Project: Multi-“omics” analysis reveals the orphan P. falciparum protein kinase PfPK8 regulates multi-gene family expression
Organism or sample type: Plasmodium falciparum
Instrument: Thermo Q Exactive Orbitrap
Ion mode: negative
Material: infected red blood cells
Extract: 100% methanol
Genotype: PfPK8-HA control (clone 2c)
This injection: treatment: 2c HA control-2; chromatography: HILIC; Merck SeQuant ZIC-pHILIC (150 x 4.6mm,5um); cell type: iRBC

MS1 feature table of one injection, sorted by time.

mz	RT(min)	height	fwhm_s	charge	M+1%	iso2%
112.979	0.35	1.8e5	7	-	-	-
112.977	0.41	2.7e5	8	-	-	-
112.996	0.43	1.6e5	11	-	-	-
94.980	0.45	9.7e4	25	-	-	-
113.000	0.53	6.5e4	6	-	-	-
112.972	0.56	6.9e4	24	-	-	-
255.261	0.59	5.2e4	20	-	-	-
112.994	0.74	2.5e5	42	-	-	-
112.978	0.86	2.5e5	25	-	-	-
112.979	1.04	1.6e5	27	-	-	-
112.996	1.16	1.6e5	12	-	-	-
94.980	1.19	1.1e5	60	-	-	-
112.977	1.21	2.3e5	20	-	-	-
112.999	1.21	6.1e4	4	-	-	-
112.994	1.29	2.2e5	26	-	-	-
111.020	1.42	2.7e5	78	-	-	-
112.994	1.44	2.6e5	12	-	-	-
85.029	1.46	6.2e4	124	-	-	-
112.977	1.59	2.5e5	22	-	-	-
112.979	1.69	1.4e5	11	-	-	-
94.980	1.77	1.3e5	27	-	-	-
112.977	1.85	2.3e5	7	-	-	-
112.999	1.94	5.6e4	19	-	-	-
112.994	1.97	2.3e5	14	-	-	-
96.970	2.27	1.4e5	171	-	-	-
112.994	2.36	2.7e5	23	-	-	-
112.972	2.36	7.1e4	23	-	-	-
255.262	2.36	5.3e4	11	-	-	-
227.225	2.36	5.2e4	7	-	-	-
111.020	2.37	2.6e5	33	-	-	-
112.977	2.40	2.5e5	22	-	-	-
85.029	2.47	5.2e4	19	-	-	-
112.994	2.54	2.3e5	11	-	-	-
227.178	2.59	5.4e4	23	-	-	-
112.996	2.60	1.4e5	16	-	-	-
212.835	2.65	5.8e4	17	-	-	-
255.261	2.77	5.3e4	10	-	-	-
112.977	2.78	2.7e5	22	-	-	-
112.993	3.09	2.0e5	18	-	-	-
112.998	3.09	1.1e5	33	-	-	-
112.999	3.19	7.7e4	13	-	-	-
103.015	3.24	6.0e4	55	-	-	-
112.977	3.34	2.3e5	20	-	-	-
135.945	3.39	1.6e5	154	-	-	-
112.996	3.44	1.8e5	10	-	-	-
112.975	3.46	1.7e5	16	-	-	-
1034.749	3.47	5.1e4	9	-	-	-
981.715	3.49	8.0e4	12	-	-	-
1040.798	3.49	6.2e4	7	-	-	-
605.372	3.51	5.0e4	3	-	-	-
983.732	3.52	2.0e5	9	-	-	-
1036.767	3.52	5.7e4	9	-	-	-
1005.716	3.52	4.9e4	6	-	-	-
1038.783	3.54	6.2e4	9	-	-	-
982.718	3.54	6.1e4	10	-	-	-
132.868	3.54	5.5e4	4	-	-	-
997.749	3.54	5.4e4	7	-	-	-
987.755	3.54	5.2e4	6	-	-	-
85.947	3.56	1.3e5	4	-	-	-
103.040	3.56	5.2e4	5	-	-	-
85.502	3.57	2.6e5	5	-	-	-
112.999	3.57	8.6e4	15	-	-	-
85.838	3.60	2.5e5	6	-	-	-
766.476	3.60	1.3e5	13	-	-	-
458.281	3.60	9.8e4	15	-	-	-
473.249	3.60	8.8e4	13	-	-	-
792.491	3.62	1.8e5	7	-	-	-
85.278	3.62	1.2e5	8	-	-	-
446.281	3.62	1.2e5	17	-	-	-
489.276	3.63	2.5e5	10	-	-	-
88.393	3.63	2.0e5	7	-	-	-
85.614	3.63	1.9e5	8	-	-	-
461.250	3.63	1.5e5	13	-	-	-
86.286	3.63	9.5e4	9	-	-	-
86.062	3.65	4.2e5	9	-	-	-
85.503	3.65	4.2e5	9	-	-	-
819.518	3.65	4.2e5	12	1	50	-
85.838	3.65	3.2e5	8	-	-	-
86.174	3.65	2.8e5	12	-	-	-
741.470	3.65	2.3e5	6	-	-	-
459.791	3.65	1.9e5	13	-	-	-
85.724	3.65	1.8e5	9	-	-	-
755.487	3.65	1.7e5	11	-	-	-
88.617	3.65	1.3e5	11	-	-	-
739.005	3.65	1.2e5	6	-	-	-
463.264	3.65	1.1e5	4	-	-	-
88.505	3.65	1.1e5	8	-	-	-
696.471	3.65	1.1e5	7	-	-	-
86.059	3.65	1.1e5	14	-	-	-
774.687	3.65	8.9e4	7	-	-	-
460.297	3.67	4.3e5	11	2	68	-
791.487	3.67	2.7e5	12	-	-	-
737.496	3.67	1.4e5	6	-	-	-
817.502	3.67	1.4e5	8	-	-	-
85.500	3.67	1.0e5	8	-	-	-
92.726	3.67	7.0e4	11	-	-	-
471.288	3.67	6.6e4	10	-	-	-
765.472	3.68	3.0e5	12	-	-	-
731.487	3.68	2.4e5	14	-	-	-
85.947	3.68	2.2e5	13	-	-	-
450.257	3.68	2.1e5	12	-	-	-
475.264	3.68	1.7e5	4	-	-	-
466.307	3.68	1.6e5	6	-	-	-
87.169	3.68	1.3e5	12	-	-	-
459.289	3.70	3.2e5	13	-	-	-
773.684	3.70	1.7e5	11	-	-	-
729.472	3.70	1.3e5	11	-	-	-
669.452	3.70	1.3e5	14	-	-	-
748.663	3.70	8.3e4	11	-	-	-
735.511	3.70	6.1e4	11	-	-	-
724.492	3.71	2.6e5	10	2	61	-
1014.783	3.71	2.4e5	13	-	-	-
825.555	3.71	2.4e5	16	-	-	-
462.256	3.71	1.5e5	9	-	-	-
91.022	3.71	1.5e5	5	-	-	-
449.249	3.71	7.8e4	5	-	-	-
93.063	3.71	6.3e4	10	-	-	-
89.948	3.71	6.0e4	6	-	-	-
465.305	3.73	4.6e5	16	-	-	-
800.549	3.73	3.4e5	17	1	53	-
92.728	3.73	1.6e5	10	-	-	-
90.058	3.73	1.3e5	18	-	-	-
87.281	3.73	6.7e4	6	-	-	-
86.286	3.73	6.7e4	7	-	-	-
999.764	3.73	6.4e4	7	-	-	-
699.496	3.74	4.4e5	20	-	-	-
909.550	3.74	4.1e5	12	1	68	-
391.247	3.74	2.6e5	7	-	-	-
90.173	3.74	2.2e5	10	-	-	-
881.517	3.74	2.0e5	5	-	-	-
87.506	3.74	2.0e5	6	-	-	-
89.837	3.74	1.7e5	9	-	-	-
92.952	3.74	1.7e5	13	-	-	-
379.247	3.74	1.6e5	8	-	-	-
92.949	3.74	4.7e4	8	-	-	-
1009.747	3.76	4.7e5	13	1	45	-
756.483	3.76	4.6e5	14	-	-	-
90.061	3.76	4.3e5	15	-	-	-
87.394	3.76	4.0e5	15	-	-	-
426.968	3.76	3.5e5	8	-	-	-
780.482	3.76	3.3e5	10	-	-	-
1007.730	3.76	2.6e5	7	1	49	-
695.466	3.76	2.6e5	17	-	-	-
855.504	3.76	2.5e5	9	1	60	-
888.568	3.76	2.5e5	16	-	-	-
92.839	3.76	2.4e5	10	-	-	-
723.494	3.76	2.4e5	17	-	-	-
87.170	3.76	2.3e5	11	-	-	-
732.484	3.76	2.1e5	11	-	-	-
717.472	3.76	2.1e5	13	-	-	-
402.745	3.76	1.8e5	10	-	-	-
698.484	3.76	1.8e5	11	-	-	-
415.753	3.76	1.2e5	7	-	-	-
96.065	3.76	8.9e4	8	-	-	-
95.506	3.76	8.7e4	10	-	-	-
89.949	3.76	6.9e4	5	-	-	-
89.835	3.76	6.4e4	13	-	-	-
91.022	3.77	2.9e5	5	-	-	-
112.978	3.77	2.7e5	8	-	-	-
781.493	3.77	2.7e5	12	-	-	-
1039.794	3.77	2.1e5	9	1	74	-
1033.747	3.77	1.9e5	7	-	-	-
87.392	3.77	9.4e4	20	-	-	-
417.263	3.79	4.0e5	9	-	-	-
390.745	3.79	3.7e5	14	-	-	-
847.534	3.79	2.4e5	8	-	-	-
353.200	3.79	1.5e5	8	-	-	-
385.752	3.79	6.6e4	6	-	-	-
1036.769	3.80	1.3e5	5	-	-	-
807.503	3.82	4.7e5	16	-	-	-
849.549	3.82	4.7e5	16	1	54	-
697.481	3.82	3.4e5	18	-	-	-
87.618	3.82	3.3e5	17	-	-	-
866.574	3.82	2.9e5	7	-	-	-
791.550	3.82	2.8e5	13	-	-	-
95.954	3.82	2.6e5	17	-	-	-
814.553	3.82	2.4e5	11	-	-	-
95.730	3.82	2.3e5	9	-	-	-
645.451	3.82	2.1e5	8	-	-	-
377.737	3.82	2.1e5	6	-	-	-
87.506	3.82	2.0e5	6	-	-	-
309.174	3.82	1.9e5	5	-	-	-
1037.779	3.82	1.8e5	17	-	-	-
87.730	3.82	1.7e5	15	-	-	-
96.065	3.82	9.9e4	5	-	-	-
433.031	3.82	9.2e4	12	-	-	-
95.842	3.82	7.7e4	17	-	-	-
337.311	3.82	7.3e4	7	-	-	-
87.728	3.82	5.7e4	17	-	-	-
431.033	3.83	3.3e5	24	-	-	-
983.731	3.83	3.0e5	15	1	81	-
91.022	3.83	3.0e5	9	-	-	-
378.745	3.83	2.9e5	14	-	-	-
505.052	3.83	2.3e5	15	-	-	-
386.761	3.83	2.2e5	7	-	-	-
339.327	3.83	1.6e5	16	-	-	-
223.040	3.83	1.0e5	14	-	-	-
223.017	3.83	9.1e4	6	-	-	-
297.153	3.85	4.1e5	9	-	-	-
701.513	3.85	3.9e5	9	-	-	-
309.280	3.85	3.5e5	8	-	-	-
700.501	3.85	2.4e5	17	-	-	-
327.233	3.85	2.2e5	8	-	-	-
418.775	3.85	2.1e5	16	-	-	-
357.014	3.85	2.1e5	20	-	-	-
89.042	3.85	9.8e4	11	-	-	-
406.269	3.86	2.5e5	13	-	-	-
250.145	3.86	1.8e5	5	-	-	-
786.606	3.86	9.8e4	11	-	-	-
284.284	3.86	9.0e4	22	-	-	-
164.061	3.86	7.5e4	14	-	-	-
383.317	3.86	7.4e4	11	-	-	-
301.218	3.88	4.5e5	15	-	-	-
307.264	3.88	3.1e5	11	-	-	-
331.265	3.88	2.2e5	13	-	-	-
95.730	3.88	1.5e5	5	-	-	-
281.217	3.89	4.6e5	5	-	-	-
278.221	3.89	3.9e5	12	-	-	-
330.252	3.89	3.3e5	12	-	-	-
295.264	3.89	3.2e5	17	-	-	-
341.269	3.89	2.1e5	6	-	-	-
464.096	3.89	1.8e5	16	-	-	-
745.557	3.89	1.3e5	5	-	-	-
281.197	3.89	8.0e4	5	-	-	-
369.266	3.89	7.5e4	12	-	-	-
367.285	3.89	7.4e4	9	-	-	-
242.039	3.91	8.8e4	13	-	-	-
353.270	3.91	8.7e4	11	-	-	-
115.040	3.91	7.6e4	8	-	-	-
284.302	3.91	7.0e4	8	-	-	-
327.254	3.93	4.7e5	12	1	33	-
355.249	3.93	2.4e5	7	-	-	-
497.289	3.93	2.0e5	4	-	-	-
251.096	3.93	1.5e5	7	-	-	-
463.095	3.94	3.8e5	20	-	-	-
313.238	3.94	3.0e5	11	-	-	-
341.233	3.94	2.7e5	10	-	-	-
763.517	3.94	2.2e5	15	-	-	-
447.085	3.94	2.2e5	6	-	-	-
507.273	3.94	2.1e5	10	-	-	-
391.075	3.94	2.1e5	18	-	-	-
311.259	3.94	1.6e5	7	-	-	-
123.902	3.94	1.4e5	6	-	-	-
311.100	3.94	1.3e5	3	-	-	-
299.222	3.96	4.1e5	12	1	20	-
112.994	3.96	2.5e5	12	-	-	-
167.020	3.96	2.2e5	13	-	-	-
112.979	3.96	2.2e5	8	-	-	-
96.970	3.96	1.8e5	7	-	-	-
286.210	3.96	1.7e5	8	-	-	-
100.986	3.96	4.9e4	6	-	-	-
327.217	3.97	3.3e5	11	-	-	-
866.559	3.97	3.1e5	19	1	49	-
300.045	3.97	2.1e5	29	-	-	-
91.177	3.97	1.7e5	4	-	-	-
299.259	3.99	3.7e5	13	-	-	-
316.058	3.99	3.1e5	28	-	-	-
311.222	3.99	2.4e5	9	-	-	-
277.144	3.99	1.8e5	6	-	-	-
325.239	3.99	1.7e5	9	-	-	-
339.254	3.99	1.4e5	10	-	-	-
465.094	3.99	1.4e5	14	-	-	-
268.236	3.99	1.2e5	11	-	-	-
491.090	3.99	1.2e5	8	-	-	-
330.272	3.99	1.1e5	16	-	-	-
313.202	4.00	3.7e5	12	-	-	-
374.065	4.00	2.1e5	26	-	-	-
239.129	4.00	1.5e5	11	-	-	-
270.216	4.00	1.3e5	9	-	-	-
255.203	4.02	4.4e5	4	-	-	-
281.275	4.02	2.9e5	11	-	-	-
277.181	4.02	1.3e5	9	-	-	-
369.301	4.02	1.2e5	12	-	-	-
91.288	4.02	7.1e4	7	-	-	-
213.186	4.04	4.2e5	11	-	-	-
225.185	4.04	1.4e5	11	-	-	-
225.150	4.04	1.1e5	16	-	-	-
105.038	4.04	7.0e4	18	-	-	-
165.030	4.04	5.3e4	8	-	-	-
300.189	4.04	5.2e4	7	-	-	-
125.900	4.04	4.7e4	6	-	-	-
635.490	4.05	2.3e5	29	-	-	-
640.524	4.05	2.2e5	24	-	-	-
355.285	4.05	1.7e5	14	-	-	-
343.053	4.05	1.6e5	6	-	-	-
800.547	4.05	1.1e5	7	-	-	-
90.951	4.05	1.0e5	13	-	-	-
609.474	4.05	5.7e4	5	-	-	-
446.085	4.07	3.8e5	22	-	-	-
112.992	4.07	1.7e5	6	-	-	-
317.055	4.07	1.6e5	15	-	-	-
154.087	4.07	1.3e5	9	-	-	-
225.008	4.07	1.1e5	5	-	-	-
685.507	4.07	1.0e5	8	-	-	-
299.187	4.08	4.7e5	10	-	-	-
149.009	4.08	4.1e5	37	-	-	-
661.505	4.08	3.8e5	26	1	39	-
91.022	4.08	3.5e5	15	-	-	-
341.269	4.08	3.3e5	9	-	-	-
283.290	4.08	3.1e5	11	-	-	-
667.551	4.08	3.0e5	22	1	54	-
373.043	4.08	2.9e5	24	-	-	-
285.222	4.08	2.6e5	22	-	-	-
497.335	4.08	2.3e5	19	-	-	-
417.072	4.08	1.9e5	18	-	-	-
536.504	4.08	1.9e5	43	-	-	-
659.489	4.08	1.8e5	16	-	-	-
832.576	4.08	1.4e5	17	-	-	-
751.548	4.08	1.3e5	4	-	-	-
894.586	4.08	1.3e5	5	-	-	-
697.483	4.08	1.1e5	3	-	-	-
432.034	4.08	1.1e5	13	-	-	-
221.154	4.08	1.1e5	7	-	-	-
506.053	4.08	1.1e5	14	-	-	-
239.069	4.08	6.8e4	11	-	-	-
227.129	4.08	4.9e4	6	-	-	-
91.064	4.08	4.8e4	14	-	-	-
157.087	4.08	4.7e4	7	-	-	-
285.171	4.10	4.5e5	11	1	23	-
870.585	4.10	3.9e5	25	1	48	-
840.539	4.10	3.6e5	24	1	57	-
390.077	4.10	3.2e5	27	-	-	-
283.193	4.10	2.7e5	10	-	-	-
271.228	4.10	2.6e5	12	-	-	-
167.038	4.10	2.6e5	25	-	-	-
646.614	4.10	2.3e5	47	1	51	-
611.490	4.10	1.8e5	5	-	-	-
728.524	4.10	1.6e5	28	-	-	-
294.179	4.10	1.6e5	15	-	-	-
802.562	4.10	1.6e5	26	-	-	-
90.953	4.10	1.4e5	25	-	-	-
698.482	4.10	1.2e5	5	-	-	-
830.558	4.10	1.1e5	5	-	-	-
684.461	4.10	1.1e5	11	-	-	-
641.528	4.10	1.1e5	6	-	-	-
636.494	4.10	1.1e5	22	-	-	-
89.043	4.10	1.0e5	20	-	-	-
1009.747	4.10	9.5e4	6	-	-	-
87.618	4.10	7.4e4	8	-	-	-
686.476	4.10	5.5e4	6	-	-	-
725.509	4.10	5.5e4	19	-	-	-
94.290	4.10	5.4e4	9	-	-	-
236.106	4.10	4.9e4	6	-	-	-
301.024	4.10	4.8e4	10	-	-	-
730.539	4.11	2.3e5	40	-	-	-
211.134	4.11	2.2e5	9	-	-	-
117.056	4.11	2.1e5	20	-	-	-
443.248	4.11	1.9e5	26	-	-	-
315.218	4.11	1.3e5	9	-	-	-
327.181	4.11	1.2e5	9	-	-	-
185.155	4.13	4.5e5	12	-	-	-
166.040	4.13	3.6e5	28	-	-	-
244.138	4.13	1.2e5	7	-	-	-
710.477	4.13	1.1e5	8	-	-	-
259.192	4.13	1.1e5	8	-	-	-
651.522	4.13	9.8e4	8	-	-	-
273.170	4.13	9.8e4	8	-	-	-
537.509	4.13	5.3e4	29	-	-	-
214.145	4.13	5.1e4	10	-	-	-
255.205	4.14	3.2e5	7	-	-	-
112.977	4.14	2.6e5	10	-	-	-
255.269	4.14	2.0e5	5	-	-	-
170.131	4.14	1.2e5	5	-	-	-
297.011	4.14	1.2e5	11	-	-	-
223.005	4.14	1.1e5	5	-	-	-
239.034	4.14	7.1e4	6	-	-	-
897.608	4.14	6.6e4	11	-	-	-
285.244	4.14	5.3e4	10	-	-	-
267.160	4.16	1.6e5	8	-	-	-
283.307	4.16	1.6e5	6	-	-	-
112.997	4.16	9.6e4	15	-	-	-
724.498	4.16	7.2e4	19	-	-	-
269.176	4.17	2.7e5	11	-	-	-
163.124	4.17	2.0e5	9	-	-	-
778.568	4.17	1.0e5	9	-	-	-
498.339	4.17	9.6e4	7	-	-	-
301.202	4.17	9.3e4	20	-	-	-
183.139	4.19	9.9e4	9	-	-	-
245.176	4.19	9.2e4	10	-	-	-
804.582	4.21	4.3e5	35	1	56	-
688.490	4.21	3.4e5	41	1	46	-
279.124	4.21	1.9e5	18	-	-	-
197.118	4.21	1.6e5	8	-	-	-
91.174	4.21	1.1e5	51	-	-	-
201.150	4.21	1.1e5	9	-	-	-
94.291	4.21	9.1e4	9	-	-	-
259.155	4.21	9.1e4	11	-	-	-
237.080	4.21	8.6e4	10	-	-	-
87.618	4.21	5.3e4	11	-	-	-
655.514	4.21	5.2e4	6	-	-	-
613.503	4.21	5.0e4	10	-	-	-
566.552	4.21	4.8e4	8	-	-	-
91.177	4.22	3.7e5	72	-	-	-
255.260	4.22	3.2e5	8	-	-	-
255.197	4.22	3.1e5	9	-	-	-
750.546	4.22	2.4e5	38	-	-	-
357.301	4.22	2.2e5	38	-	-	-
808.573	4.22	2.0e5	37	-	-	-
702.509	4.22	1.9e5	33	1	64	-
91.288	4.22	1.7e5	47	-	-	-
